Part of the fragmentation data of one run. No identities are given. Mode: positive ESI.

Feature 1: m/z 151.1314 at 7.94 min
Mass = 151.1309, 149.1159, 148.1114, 136.1075, 135.1039, 134.0963, 122.0963, 121.0299, 120.0808
abundance = 29, 4, 3, 15, 100, 34, 3, 3, 10

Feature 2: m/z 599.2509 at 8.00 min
Mass = 584.2774, 584.2467, 583.2560, 569.2140, 565.2462, 557.1611, 555.2114, 524.2283, 481.2200, 464.1805, 436.9623, 406.9242, 370.8970, 357.3365
abundance = 16, 34, 100, 23, 18, 27, 20, 17, 23, 20, 16, 17, 16, 16

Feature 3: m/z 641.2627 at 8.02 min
Mass = 625.2592, 616.1666, 613.2721, 581.2387, 550.0536, 497.9973, 477.1859, 416.1924, 373.0888, 271.1053, 270.1278, 269.1258, 172.1155, 165.0896
abundance = 65, 65, 84, 68, 59, 61, 80, 92, 57, 100, 71, 76, 74, 57

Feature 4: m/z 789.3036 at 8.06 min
Mass = 672.1509, 668.6735, 644.0081, 619.1747, 618.1726, 617.1764, 616.1758, 615.1719, 614.1782, 601.9748, 558.1646, 557.1590, 482.0535, 437.1925
abundance = 6, 4, 6, 6, 9, 55, 100, 10, 7, 4, 4, 10, 5, 12

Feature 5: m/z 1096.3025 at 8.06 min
Mass = 1096.2869, 922.2821, 657.1700, 619.1862, 618.1819, 617.1786, 616.9794, 616.2342, 616.1734, 615.1865, 614.1737, 361.1140, 360.1060, 135.0037
abundance = 8, 4, 4, 5, 9, 49, 5, 5, 100, 10, 14, 7, 14, 6

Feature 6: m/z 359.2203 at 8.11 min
Mass = 359.2181, 357.2056, 346.0743, 343.2246, 337.0697, 329.9748, 312.1220, 301.1787, 291.1108, 269.1248, 258.2763, 203.1019, 181.0939, 97.9688
abundance = 100, 14, 8, 4, 4, 4, 5, 4, 5, 4, 4, 5, 5, 4

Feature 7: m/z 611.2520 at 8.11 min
Mass = 611.2471, 557.1644, 556.1713, 555.1707, 498.1456, 496.1590, 494.1840, 477.1867, 476.1847, 468.0746, 458.1659, 415.1526, 283.1022, 272.1171
abundance = 100, 94, 41, 100, 19, 25, 32, 25, 34, 19, 26, 18, 36, 18

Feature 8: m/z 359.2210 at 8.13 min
Mass = 359.2191, 357.2015, 341.7807, 330.0651, 323.0809, 322.1158, 320.0795, 315.2519, 303.0369, 297.1005, 286.0834, 247.9861, 135.0753, 121.0336
abundance = 100, 27, 17, 17, 14, 15, 14, 14, 15, 13, 18, 15, 14, 16

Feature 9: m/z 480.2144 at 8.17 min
Mass = 480.2121, 465.1848, 406.1739, 405.1668, 391.1470, 390.1453, 370.1506, 333.1440, 300.1393, 299.1360, 285.1192, 225.0960, 194.0831, 152.0686
abundance = 100, 35, 29, 15, 13, 15, 11, 11, 19, 16, 16, 14, 11, 25

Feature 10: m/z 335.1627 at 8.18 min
Mass = 335.1609, 333.1967, 325.8702, 275.1922, 274.1763, 266.1037, 257.1902, 257.0721, 252.0520, 249.9553, 247.2035, 189.9465, 179.1442, 144.0938
abundance = 100, 18, 14, 14, 14, 14, 18, 13, 16, 18, 13, 14, 14, 15

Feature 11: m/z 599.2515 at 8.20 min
Mass = 599.2459, 554.2773, 476.1829, 464.1864, 421.0034, 408.0779, 391.1534, 358.1388, 357.2077, 321.1702, 304.1225, 303.7478, 289.1415, 257.1359
abundance = 100, 19, 20, 27, 18, 20, 19, 18, 31, 20, 27, 18, 18, 21

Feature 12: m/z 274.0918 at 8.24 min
Mass = 274.0905, 272.0581, 254.0020, 235.0775, 206.0396, 195.1064, 179.1042, 172.1154, 160.1080, 140.1420, 139.1361, 138.1266, 110.0934, 96.0807
abundance = 49, 8, 7, 7, 8, 10, 7, 16, 11, 60, 100, 11, 8, 33

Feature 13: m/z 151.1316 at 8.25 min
Mass = 151.1298, 137.1115, 136.1059, 135.1038, 134.0957, 132.0063, 122.0261, 120.0797
abundance = 23, 4, 12, 100, 33, 4, 3, 6

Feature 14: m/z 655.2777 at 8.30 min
Mass = 634.1870, 618.1781, 617.1788, 616.1730, 614.1780, 558.1613, 557.1631, 555.1667, 548.4869, 498.1564, 472.2043, 420.1868, 267.0621, 139.0666
abundance = 4, 8, 28, 100, 8, 12, 32, 6, 3, 4, 3, 3, 3, 3

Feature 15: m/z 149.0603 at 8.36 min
Mass = 149.0602, 147.0939, 136.1080, 135.1047, 134.0962, 124.0148, 120.0797, 105.0328
abundance = 12, 3, 10, 100, 26, 3, 8, 7

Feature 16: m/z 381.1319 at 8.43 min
Mass = 381.1297, 379.1645, 366.8155, 365.1898, 361.0826, 351.0187, 349.6516, 329.9895, 325.2149, 283.1559, 270.0955, 263.0866, 245.9409, 166.9901
abundance = 100, 14, 13, 12, 13, 11, 13, 12, 11, 12, 12, 11, 11, 11

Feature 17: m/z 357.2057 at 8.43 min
Mass = 357.2032, 355.3010, 355.1453, 331.9337, 315.9346, 310.3141, 299.1970, 299.1626, 236.8537, 232.2119, 220.9668, 208.1159, 193.9140, 149.0594
abundance = 100, 7, 7, 8, 7, 7, 6, 7, 6, 6, 6, 6, 6, 12

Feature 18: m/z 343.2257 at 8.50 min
Mass = 343.2231, 341.2084, 326.3050, 321.1380, 311.1384, 303.1965, 297.0869, 296.1923, 286.9932, 275.1129, 193.1028, 174.0611, 144.0770, 105.0329
abundance = 100, 31, 8, 9, 8, 8, 8, 9, 9, 9, 8, 8, 7, 9

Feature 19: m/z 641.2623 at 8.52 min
Mass = 641.2592, 610.2449, 609.2316, 495.1894, 494.1927, 477.1794, 476.1813, 458.1728, 428.1635, 416.1562, 398.1617, 337.1011, 295.1063, 160.0403
abundance = 100, 22, 17, 25, 45, 34, 77, 22, 21, 17, 24, 17, 30, 17

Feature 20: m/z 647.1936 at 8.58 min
Mass = 645.4782, 645.0123, 644.0106, 632.1638, 631.1678, 615.1554, 604.1700, 603.1682, 549.1349, 448.2401, 339.1918, 337.1140, 270.9725, 249.9645
abundance = 14, 57, 100, 19, 17, 19, 18, 22, 16, 16, 15, 17, 16, 18

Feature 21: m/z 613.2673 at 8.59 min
Mass = 613.2613, 611.2496, 595.2506, 558.1631, 557.1628, 555.1665, 498.1474, 494.2432, 431.1655, 430.1785, 412.1684, 370.1514, 299.1418, 295.1065
abundance = 21, 14, 8, 31, 100, 16, 17, 6, 8, 13, 7, 9, 7, 10

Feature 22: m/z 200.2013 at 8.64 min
Mass = 200.2013, 196.9380, 192.0064, 186.0878, 176.9763, 172.0191, 171.0963, 166.0859, 159.9648, 158.9721, 140.9671, 126.9576, 117.9323, 116.1046
abundance = 100, 10, 10, 31, 18, 14, 11, 16, 11, 16, 12, 11, 11, 12

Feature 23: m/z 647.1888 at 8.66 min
Mass = 647.1857, 645.0157, 644.0093, 632.2789, 631.1724, 614.1678, 613.2551, 595.2505, 581.2346, 564.0371, 479.1970, 375.1486, 356.1979, 343.1730
abundance = 15, 44, 100, 13, 12, 11, 17, 11, 12, 10, 11, 10, 16, 10

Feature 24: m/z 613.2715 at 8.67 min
Mass = 611.2532, 585.1748, 577.7365, 559.1653, 558.1659, 557.1624, 556.7068, 555.1726, 540.8282, 365.6690, 311.9218, 310.2018, 298.1272, 277.0639
abundance = 8, 7, 7, 8, 21, 100, 7, 7, 7, 7, 7, 7, 8, 7

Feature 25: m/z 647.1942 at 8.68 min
Mass = 645.0122, 644.0108, 636.5951, 631.1537, 629.7095, 603.1592, 595.2604, 445.2051, 444.1918, 359.9601, 328.2275, 308.9972, 274.1465, 133.0844
abundance = 67, 100, 18, 25, 20, 19, 23, 14, 14, 17, 15, 16, 14, 16

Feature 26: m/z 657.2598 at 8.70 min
Mass = 625.2576, 618.1805, 617.1767, 616.1791, 615.8843, 614.1767, 611.6523, 559.1553, 558.1602, 557.1649, 555.1630, 458.2666, 389.0517, 337.0986
abundance = 11, 21, 38, 100, 9, 17, 9, 11, 20, 20, 9, 9, 9, 12

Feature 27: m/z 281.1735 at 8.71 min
Mass = 281.1736, 257.0113, 252.0802, 224.0403, 212.1227, 177.1651, 174.0636, 165.0744, 163.1546, 156.9760, 151.9722, 142.0774, 133.1027, 101.9521
abundance = 100, 21, 12, 13, 12, 13, 16, 12, 14, 12, 14, 11, 12, 13

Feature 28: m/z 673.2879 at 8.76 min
Mass = 643.2623, 642.2617, 641.2614, 623.2570, 592.2324, 573.2007, 417.2043, 412.1631, 404.1856, 403.1880, 400.1962, 387.1882, 386.1850, 384.1709
abundance = 10, 47, 100, 10, 11, 14, 13, 13, 13, 19, 12, 13, 26, 12

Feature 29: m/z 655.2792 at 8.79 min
Mass = 626.2709, 625.2592, 618.1833, 617.1755, 616.1747, 614.1774, 607.3929, 557.1620, 521.2510, 429.2100, 405.4089, 339.1866, 332.1970, 241.0283
abundance = 17, 43, 14, 50, 100, 17, 13, 36, 15, 13, 16, 13, 14, 14

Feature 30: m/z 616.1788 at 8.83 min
Mass = 616.1751, 614.2582, 614.1754, 613.2654, 573.3681, 558.1625, 557.1592, 555.1635, 549.7511, 544.1414, 500.1712, 499.1633, 498.1486, 328.1341
abundance = 100, 8, 7, 13, 4, 22, 54, 7, 4, 4, 4, 4, 8, 4

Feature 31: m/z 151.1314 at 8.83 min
Mass = 151.1308, 136.1073, 135.1042, 134.0959, 132.0020, 120.0804, 107.0729
abundance = 28, 24, 100, 57, 4, 14, 3

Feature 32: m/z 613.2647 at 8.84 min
Mass = 613.2695, 584.2207, 572.7916, 558.1646, 557.1613, 555.1613, 500.4793, 498.1458, 344.1749, 325.1190, 301.1486, 299.1497, 271.1071, 116.9167
abundance = 39, 16, 15, 29, 100, 44, 16, 20, 16, 19, 18, 15, 17, 18

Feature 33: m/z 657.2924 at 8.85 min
Mass = 627.2709, 626.2697, 625.2642, 618.1769, 617.1751, 616.1736, 594.2454, 593.2358, 579.2202, 578.2192, 565.2023, 492.2116, 343.2269, 341.2072
abundance = 26, 86, 100, 21, 35, 74, 18, 36, 20, 22, 18, 21, 18, 19

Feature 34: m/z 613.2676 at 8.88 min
Mass = 613.2654, 565.0775, 558.1681, 557.1616, 555.1733, 551.8480, 538.9877, 388.1611, 371.1505, 333.8181, 328.1337, 327.1273, 301.1476, 241.1317
abundance = 14, 9, 32, 100, 12, 9, 9, 9, 11, 10, 9, 9, 15, 13

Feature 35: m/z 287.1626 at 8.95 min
Mass = 287.1611, 285.2300, 284.9536, 271.9793, 241.1888, 233.1043, 220.9311, 189.0916, 185.0970, 174.9760, 172.0896, 149.9891, 145.1012, 118.9395
abundance = 100, 13, 15, 12, 12, 16, 13, 13, 13, 14, 12, 13, 12, 12

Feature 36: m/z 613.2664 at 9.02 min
Mass = 613.2617, 558.1647, 557.1609, 555.1708, 554.8537, 490.0359, 485.1755, 437.1668, 357.1582, 327.1411, 301.1554, 295.1035, 271.1496, 245.1052
abundance = 25, 27, 100, 25, 14, 14, 13, 17, 17, 15, 36, 14, 16, 14

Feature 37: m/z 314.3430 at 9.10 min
Mass = 314.3398, 312.3219, 300.0993, 297.1788, 285.0140, 280.0965, 268.2994, 256.2493, 252.0202, 248.9053, 213.1064, 117.0543, 105.0702, 97.0628
abundance = 100, 12, 11, 22, 16, 15, 19, 11, 11, 11, 12, 12, 11, 13

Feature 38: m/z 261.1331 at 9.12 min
Mass = 261.1304, 245.1798, 223.1226, 221.0228, 219.1097, 205.9709, 204.1129, 203.1400, 200.9154, 179.0589, 174.9865, 173.0150, 154.9405, 135.0245
abundance = 100, 14, 14, 13, 9, 11, 11, 11, 13, 12, 8, 13, 11, 9

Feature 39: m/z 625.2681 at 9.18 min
Mass = 625.2639, 623.0332, 622.0275, 558.0193, 541.0026, 540.0029, 477.9865, 475.9903, 455.9873, 413.9777, 331.9551, 325.2115, 290.9272, 247.9265
abundance = 16, 59, 100, 5, 7, 12, 8, 7, 5, 6, 5, 4, 3, 4

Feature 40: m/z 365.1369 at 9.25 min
Mass = 365.1360, 358.1688, 354.1351, 333.2729, 333.2475, 331.1110, 327.2331, 327.1719, 325.2116, 283.9366, 212.0590, 198.9120, 169.0874, 127.0115
abundance = 100, 8, 8, 8, 9, 9, 7, 8, 11, 8, 8, 9, 8, 7

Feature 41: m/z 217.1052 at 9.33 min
Mass = 217.1049, 214.9467, 199.2041, 174.9893, 173.1094, 172.1341, 166.0784, 163.1141, 146.9966, 101.9482
abundance = 100, 17, 13, 13, 9, 14, 23, 16, 18, 16

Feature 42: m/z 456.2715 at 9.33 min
Mass = 454.1725, 430.1862, 424.1783, 413.4911, 411.2078, 410.8850, 393.2004, 348.8707, 336.0474, 334.8955, 322.2198, 268.1269, 253.9229, 107.0935
abundance = 100, 22, 35, 23, 25, 24, 24, 22, 30, 24, 24, 28, 24, 29

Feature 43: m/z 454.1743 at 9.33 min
Mass = 454.1721, 448.2424, 419.9711, 410.1310, 406.8729, 380.9532, 353.1249, 325.2204, 277.1039, 216.0891, 214.0548, 208.0844, 163.1268, 101.0600
abundance = 100, 51, 69, 55, 50, 59, 41, 43, 52, 46, 41, 44, 43, 44

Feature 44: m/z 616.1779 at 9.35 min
Mass = 616.1744, 614.1879, 586.4274, 558.1627, 557.1627, 555.1740, 543.1516, 499.1472, 498.1458, 479.2148, 415.4034, 327.2253, 325.2096, 318.2594
abundance = 100, 16, 9, 17, 42, 12, 9, 10, 17, 9, 9, 9, 12, 8

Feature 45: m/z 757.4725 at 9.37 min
Mass = 757.4678, 755.5884, 696.1014, 636.2941, 554.2492, 553.2798, 449.3427, 407.4430, 337.1024, 330.2354, 271.1628, 232.1331, 201.0228, 158.9683
abundance = 100, 12, 11, 12, 10, 12, 13, 11, 10, 11, 11, 12, 12, 12

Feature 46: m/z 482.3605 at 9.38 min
Mass = 482.3617, 451.4756, 407.1739, 349.8712, 346.0882, 306.0623, 294.8958, 283.9703, 277.9833, 273.0702, 214.0404, 199.0208, 184.0740, 104.1066
abundance = 100, 13, 17, 13, 19, 15, 12, 13, 26, 12, 20, 31, 31, 19

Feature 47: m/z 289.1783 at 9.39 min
Mass = 289.1772, 287.2125, 271.2054, 249.1410, 247.1440, 242.9756, 179.1842, 173.1355, 171.1172, 166.0604, 157.0659, 155.0199, 152.0558, 116.0575
abundance = 100, 12, 7, 7, 8, 8, 6, 8, 7, 8, 7, 7, 6, 7

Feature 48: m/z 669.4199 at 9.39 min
Mass = 669.4198, 654.2601, 653.2577, 630.1909, 621.2314, 578.2200, 567.2893, 536.9062, 480.2108, 367.1892, 329.9787, 301.1244, 208.1044, 144.0747
abundance = 100, 7, 31, 11, 6, 6, 5, 6, 17, 5, 6, 6, 5, 6

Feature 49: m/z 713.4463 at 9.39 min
Mass = 713.4396, 676.4235, 622.0424, 610.2507, 609.2129, 540.5415, 497.2167, 441.2974, 384.1566, 377.2448, 274.0939, 266.8054, 232.1301, 100.9940
abundance = 100, 10, 9, 9, 9, 9, 10, 10, 11, 10, 8, 9, 9, 8

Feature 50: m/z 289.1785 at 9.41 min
Mass = 289.1759, 287.3171, 287.2007, 269.1870, 248.1995, 245.9128, 245.2298, 244.9774, 229.1982, 220.9401, 178.9045, 172.1157, 159.1177, 157.1033
abundance = 100, 11, 9, 9, 8, 8, 8, 9, 8, 10, 10, 8, 10, 8

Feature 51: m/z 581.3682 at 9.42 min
Mass = 581.3641, 546.2010, 537.9718, 526.8500, 425.1418, 418.9355, 361.0598, 311.9886, 310.1844, 309.1824, 294.2460, 251.1302, 156.9437, 130.0234
abundance = 100, 6, 6, 6, 6, 7, 7, 6, 7, 7, 9, 6, 6, 7

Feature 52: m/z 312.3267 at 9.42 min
Mass = 312.3251, 292.2360, 291.2366, 289.9305, 284.0105, 267.2249, 258.7244, 252.0425, 229.0445, 211.0257, 206.9318, 179.0377, 149.0619, 95.0849
abundance = 100, 9, 10, 10, 13, 11, 11, 9, 10, 10, 9, 10, 10, 11

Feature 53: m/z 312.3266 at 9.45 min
Mass = 312.3250, 302.9609, 298.1960, 291.8924, 291.7394, 279.1648, 269.1934, 267.1597, 250.0873, 239.9849, 235.9937, 227.8773, 219.0921, 147.1167
abundance = 100, 11, 9, 7, 7, 8, 7, 8, 10, 10, 8, 9, 7, 9

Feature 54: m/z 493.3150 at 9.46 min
Mass = 493.3119, 449.2287, 421.2142, 395.1956, 381.1929, 372.1865, 368.1660, 337.2778, 321.3950, 301.2280, 262.1771, 233.0892, 222.1279, 174.0900
abundance = 100, 7, 10, 6, 7, 7, 7, 8, 9, 6, 7, 6, 7, 11

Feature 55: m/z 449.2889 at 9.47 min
Mass = 449.2846, 447.2779, 406.9249, 404.1995, 377.1868, 347.1961, 337.1572, 302.8778, 277.9425, 264.8617, 229.1982, 226.1532, 215.9896, 184.9657
abundance = 100, 11, 13, 12, 11, 11, 12, 10, 10, 11, 11, 11, 12, 11

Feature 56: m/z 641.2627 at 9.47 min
Mass = 641.2578, 478.9446, 473.1001, 425.0885, 413.9646, 373.1739, 367.3836, 343.1990, 325.2059, 294.1750, 277.1766, 202.9517, 149.1033, 107.9643
abundance = 83, 53, 60, 52, 53, 56, 53, 57, 100, 55, 59, 50, 51, 66

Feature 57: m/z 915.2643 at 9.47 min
Mass = 837.9084, 644.0146, 626.7417, 617.1727, 581.2627, 418.1742, 367.8950, 335.2633, 296.2408, 295.2458, 294.2395, 243.9320, 238.0620, 212.1257
abundance = 9, 31, 9, 9, 10, 9, 10, 11, 27, 40, 100, 9, 9, 12

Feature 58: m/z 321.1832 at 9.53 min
Mass = 321.1821, 319.2348, 303.2831, 303.2372, 303.1999, 285.2158, 284.1714, 258.2252, 236.1833, 210.8782, 169.0926, 160.1159, 149.0935, 121.0957
abundance = 100, 19, 10, 12, 12, 17, 11, 11, 13, 11, 10, 10, 12, 12

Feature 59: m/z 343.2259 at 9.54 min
Mass = 343.2233, 341.2054, 339.1223, 311.1419, 249.9709, 233.0375, 221.9707, 194.9046, 189.1683, 164.0792, 163.0752, 136.9353, 106.0366, 105.0330
abundance = 38, 20, 4, 4, 4, 4, 4, 4, 4, 6, 100, 4, 7, 32

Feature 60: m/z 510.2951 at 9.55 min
Mass = 510.2916, 508.2201, 507.5524, 485.3770, 449.2347, 424.1042, 341.0969, 234.9935, 216.9872, 214.9975, 184.0772, 167.9764, 133.0844, 104.1076
abundance = 100, 20, 25, 18, 30, 19, 17, 17, 38, 23, 37, 19, 20, 26

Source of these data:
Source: Streptococcus sobrinus
Instrument: maXis
Sample: material: biofilm extract
Data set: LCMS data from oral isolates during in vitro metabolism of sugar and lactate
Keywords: oral bacteria
Repository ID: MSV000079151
